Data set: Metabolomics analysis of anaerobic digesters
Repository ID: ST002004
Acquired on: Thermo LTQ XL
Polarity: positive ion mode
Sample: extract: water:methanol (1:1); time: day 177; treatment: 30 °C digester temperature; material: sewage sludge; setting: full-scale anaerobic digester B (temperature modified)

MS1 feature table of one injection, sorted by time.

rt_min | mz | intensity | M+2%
18.80 | 141.005 | 1.1e4 | -
18.80 | 202.027 | 7.7e3 | -
18.82 | 112.896 | 1.7e4 | -
18.82 | 151.096 | 1.2e4 | -
18.82 | 198.950 | 1.1e4 | -
18.83 | 164.101 | 1.6e4 | -
18.85 | 60.057 | 1.2e4 | -
18.85 | 61.047 | 1.2e4 | -
18.86 | 243.287 | 1.0e4 | -
18.88 | 164.107 | 6.8e4 | -
18.88 | 200.027 | 1.9e4 | -
18.88 | 200.019 | 1.7e4 | -
18.88 | 98.975 | 1.5e4 | -
18.88 | 146.094 | 9.6e3 | -
18.88 | 406.202 | 8.9e3 | -
18.91 | 524.305 | 1.1e4 | -
18.94 | 64.015 | 3.9e5 | -
18.94 | 171.149 | 6.5e4 | -
18.94 | 330.336 | 1.1e4 | -
18.94 | 141.005 | 9.8e3 | -
18.94 | 212.086 | 7.6e3 | -
18.95 | 80.993 | 1.2e4 | -
18.95 | 98.975 | 1.2e4 | -
18.97 | 370.295 | 1.9e4 | -
18.97 | 358.368 | 8.7e3 | -
18.97 | 184.045 | 8.4e3 | -
18.98 | 64.015 | 3.7e5 | -
18.98 | 286.121 | 1.4e4 | -
18.98 | 104.107 | 1.3e4 | -
19.00 | 140.002 | 3.6e5 | -
19.00 | 164.106 | 6.3e4 | -
19.00 | 118.086 | 2.9e4 | -
19.00 | 325.073 | 1.7e4 | -
19.00 | 286.107 | 1.5e4 | -
19.00 | 166.113 | 1.4e4 | -
19.00 | 306.263 | 1.2e4 | -
19.00 | 242.087 | 1.1e4 | -
19.00 | 199.180 | 8.9e3 | -
19.00 | 146.099 | 8.1e3 | -
19.01 | 105.042 | 1.4e4 | -
19.01 | 194.602 | 8.5e3 | -
19.06 | 74.096 | 1.3e5 | -
19.09 | 241.528 | 1.2e4 | -
19.10 | 140.001 | 3.4e5 | -
19.10 | 130.159 | 8.1e4 | -
19.10 | 286.120 | 1.3e4 | -
19.10 | 87.091 | 8.8e3 | -
19.12 | 165.109 | 2.0e5 | -
19.12 | 287.117 | 9.5e4 | -
19.12 | 268.097 | 2.4e4 | -
19.12 | 218.996 | 1.8e4 | -
19.12 | 158.985 | 1.6e4 | -
19.12 | 286.108 | 1.3e4 | -
19.12 | 200.018 | 1.3e4 | -
19.12 | 82.970 | 1.3e4 | -
19.12 | 109.076 | 1.2e4 | -
19.13 | 146.093 | 1.8e4 | -
19.13 | 96.921 | 9.5e3 | -
19.16 | 81.988 | 4.4e4 | -
19.16 | 384.082 | 2.0e4 | -
19.16 | 104.992 | 1.2e4 | -
19.16 | 104.107 | 9.7e3 | -
19.16 | 65.019 | 8.8e3 | -
19.18 | 192.141 | 4.9e4 | -
19.19 | 88.075 | 5.3e4 | -
19.21 | 165.109 | 2.2e5 | -
19.22 | 268.103 | 1.1e4 | -
19.22 | 330.336 | 9.6e3 | -
19.22 | 155.154 | 8.5e3 | -
19.22 | 267.172 | 7.8e3 | -
19.22 | 207.159 | 7.6e3 | -
19.24 | 64.015 | 3.5e5 | -
19.24 | 268.099 | 1.5e4 | -
19.25 | 326.068 | 1.7e4 | -
19.25 | 316.002 | 9.9e3 | -
19.27 | 181.028 | 3.6e5 | -
19.27 | 117.113 | 1.8e4 | -
19.27 | 146.098 | 1.1e4 | -
19.27 | 256.951 | 1.0e4 | -
19.28 | 158.986 | 7.9e3 | -
19.30 | 166.106 | 1.2e5 | -
19.30 | 164.106 | 6.5e4 | -
19.30 | 112.895 | 2.5e4 | -
19.31 | 325.073 | 1.7e4 | -
19.31 | 391.284 | 1.5e4 | -
19.33 | 98.975 | 1.6e4 | -
19.33 | 302.305 | 9.3e3 | -
19.34 | 165.109 | 1.9e5 | -
19.34 | 69.044 | 1.0e4 | -
19.36 | 287.117 | 9.8e4 | -
19.36 | 131.162 | 1.0e4 | -
19.36 | 199.180 | 8.9e3 | -
19.37 | 164.106 | 4.4e4 | -
19.37 | 326.067 | 1.5e4 | -
19.37 | 153.090 | 1.3e4 | -
19.37 | 306.264 | 9.1e3 | -
19.39 | 164.107 | 4.9e4 | -
19.40 | 64.015 | 3.5e5 | -
19.40 | 114.091 | 1.7e4 | -
19.42 | 288.117 | 1.2e4 | -
19.43 | 330.336 | 1.0e4 | -
19.43 | 146.099 | 9.1e3 | -
19.45 | 120.966 | 3.3e4 | -
19.46 | 112.895 | 2.8e4 | -
19.46 | 114.892 | 1.0e4 | -
19.46 | 243.287 | 1.0e4 | -
19.46 | 104.107 | 9.2e3 | -
19.46 | 480.279 | 7.9e3 | -
19.48 | 503.376 | 1.2e4 | -
19.49 | 286.106 | 1.2e4 | -
19.49 | 198.950 | 7.8e3 | -
19.49 | 207.159 | 7.8e3 | -
19.51 | 165.965 | 9.5e3 | -
19.52 | 64.015 | 3.2e5 | -
19.52 | 59.062 | 8.1e3 | -
19.53 | 164.107 | 6.2e4 | -
19.53 | 286.120 | 1.5e4 | -
19.55 | 326.067 | 1.1e4 | -
19.58 | 268.098 | 2.0e4 | -
19.58 | 325.072 | 1.7e4 | -
19.58 | 59.061 | 1.1e4 | -
19.59 | 158.984 | 8.4e3 | -
19.61 | 306.264 | 9.9e3 | -
19.61 | 81.044 | 8.5e3 | -
19.62 | 64.015 | 3.5e5 | -
19.62 | 105.042 | 1.2e4 | -
19.62 | 141.005 | 1.1e4 | -
19.62 | 213.934 | 9.0e3 | -
19.62 | 195.122 | 7.6e3 | -
19.64 | 463.304 | 1.2e4 | -
19.64 | 124.086 | 1.1e4 | -
19.64 | 164.123 | 8.1e3 | -
19.65 | 286.107 | 1.1e4 | -
19.67 | 288.117 | 1.0e4 | -
19.68 | 74.096 | 1.1e5 | -
19.70 | 325.072 | 1.4e4 | -
19.73 | 198.185 | 3.3e4 | -
19.73 | 166.113 | 1.7e4 | -
19.73 | 158.985 | 1.3e4 | -
19.73 | 326.067 | 1.1e4 | -
19.73 | 200.018 | 1.0e4 | -
19.73 | 568.331 | 9.4e3 | -
19.73 | 267.171 | 8.3e3 | -
19.74 | 98.975 | 9.3e3 | -
19.76 | 83.060 | 1.2e4 | -
19.77 | 140.001 | 2.8e5 | -
19.79 | 165.109 | 2.1e5 | -
19.79 | 411.321 | 9.2e3 | -
19.80 | 158.012 | 5.9e4 | -
19.80 | 153.090 | 1.2e4 | -
19.82 | 325.073 | 1.9e4 | -
19.82 | 168.123 | 7.9e3 | -
19.83 | 59.059 | 2.8e4 | -
19.83 | 146.094 | 1.6e4 | -
19.83 | 164.100 | 1.4e4 | -
19.83 | 414.953 | 1.3e4 | -
19.83 | 326.067 | 1.2e4 | -
19.83 | 164.123 | 1.1e4 | -
19.83 | 316.001 | 1.1e4 | -
19.83 | 98.975 | 1.1e4 | -
19.83 | 155.154 | 8.4e3 | -
19.83 | 59.054 | 8.1e3 | -
19.85 | 112.895 | 2.5e4 | -
19.85 | 150.094 | 1.3e4 | -
19.85 | 151.096 | 1.2e4 | -
19.85 | 204.994 | 1.1e4 | -
19.85 | 165.115 | 1.0e4 | -
19.85 | 269.098 | 8.1e3 | -
19.85 | 356.353 | 7.6e3 | -
19.88 | 81.988 | 3.6e4 | -
19.88 | 164.080 | 1.4e4 | -
19.91 | 98.975 | 1.1e4 | -
19.92 | 64.015 | 3.3e5 | -
19.92 | 146.093 | 2.1e4 | -
19.92 | 204.016 | 1.8e4 | -
19.94 | 79.990 | 1.2e4 | -
19.94 | 286.104 | 9.5e3 | -
19.95 | 286.121 | 1.5e4 | -
19.95 | 195.122 | 9.4e3 | -
19.95 | 256.951 | 8.6e3 | -
19.95 | 59.073 | 8.0e3 | -
19.97 | 59.061 | 2.1e4 | -
19.97 | 114.893 | 8.4e3 | -
20.00 | 164.140 | 1.2e4 | -
20.01 | 455.347 | 1.4e4 | -
20.01 | 199.180 | 1.1e4 | -
20.03 | 118.086 | 3.0e4 | -
20.03 | 325.073 | 1.5e4 | -
20.06 | 88.075 | 6.4e4 | -
20.06 | 326.066 | 1.3e4 | -
20.06 | 146.099 | 1.1e4 | -
20.06 | 104.107 | 1.1e4 | -
20.06 | 267.172 | 7.9e3 | -
20.07 | 165.109 | 2.3e5 | -
20.07 | 77.071 | 1.6e4 | -
20.09 | 237.979 | 7.7e3 | -
20.12 | 96.921 | 1.1e4 | -
20.12 | 316.001 | 7.6e3 | -
20.13 | 164.107 | 7.4e4 | -
20.13 | 286.120 | 1.9e4 | -
